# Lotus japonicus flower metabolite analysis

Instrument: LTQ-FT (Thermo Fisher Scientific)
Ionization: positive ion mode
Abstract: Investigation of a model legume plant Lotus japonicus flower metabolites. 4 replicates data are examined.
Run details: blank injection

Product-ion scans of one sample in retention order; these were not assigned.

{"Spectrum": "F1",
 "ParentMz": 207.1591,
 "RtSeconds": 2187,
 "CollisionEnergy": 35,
 "ions": [[151.0902, 1.000], [133.0953, 0.536], [145.0915, 0.315], [89.1037, 0.287], [152.2010, 0.025], [101.1240, 0.021]]}

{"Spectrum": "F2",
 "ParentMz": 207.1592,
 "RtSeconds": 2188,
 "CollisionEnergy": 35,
 "ions": [[151.0704, 1.000], [145.0990, 0.335], [152.1868, 0.033]]}

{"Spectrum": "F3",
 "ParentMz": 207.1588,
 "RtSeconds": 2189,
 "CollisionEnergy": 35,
 "ions": [[151.1182, 1.000], [133.0723, 0.569], [145.0398, 0.326], [152.1954, 0.037], [189.0248, 0.026]]}

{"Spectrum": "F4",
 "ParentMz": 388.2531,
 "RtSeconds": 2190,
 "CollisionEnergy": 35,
 "ions": [[371.1302, 1.000], [372.2129, 0.128]]}

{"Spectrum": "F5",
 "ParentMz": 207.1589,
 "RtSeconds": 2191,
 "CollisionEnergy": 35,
 "ions": [[151.0795, 1.000], [133.1747, 0.512], [145.1910, 0.293], [152.1523, 0.023], [101.0679, 0.022]]}

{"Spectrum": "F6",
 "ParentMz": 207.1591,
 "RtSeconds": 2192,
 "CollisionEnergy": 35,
 "ions": [[151.0590, 1.000], [133.0769, 0.523], [145.0689, 0.304], [152.1754, 0.042]]}

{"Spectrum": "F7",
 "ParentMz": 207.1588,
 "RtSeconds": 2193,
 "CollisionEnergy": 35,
 "ions": [[151.0640, 1.000], [133.0409, 0.535], [145.0833, 0.309], [89.0601, 0.234], [152.0779, 0.042]]}

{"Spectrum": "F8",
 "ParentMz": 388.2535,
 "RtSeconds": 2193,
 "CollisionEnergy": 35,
 "ions": [[371.1497, 1.000], [372.1847, 0.118]]}

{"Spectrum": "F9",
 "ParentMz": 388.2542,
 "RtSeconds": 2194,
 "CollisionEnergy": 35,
 "ions": [[371.2163, 1.000], [372.2856, 0.122]]}

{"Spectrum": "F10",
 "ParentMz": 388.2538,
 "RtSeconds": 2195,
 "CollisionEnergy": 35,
 "ions": [[371.2104, 1.000], [372.1890, 0.142]]}

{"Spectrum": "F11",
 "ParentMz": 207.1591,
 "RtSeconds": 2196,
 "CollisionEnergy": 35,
 "ions": [[151.1055, 1.000], [133.0875, 0.561], [145.0947, 0.371], [152.1950, 0.032]]}

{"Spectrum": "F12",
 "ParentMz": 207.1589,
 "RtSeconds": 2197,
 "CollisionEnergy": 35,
 "ions": [[151.0236, 1.000], [133.1223, 0.579], [145.1510, 0.313], [152.0804, 0.023]]}
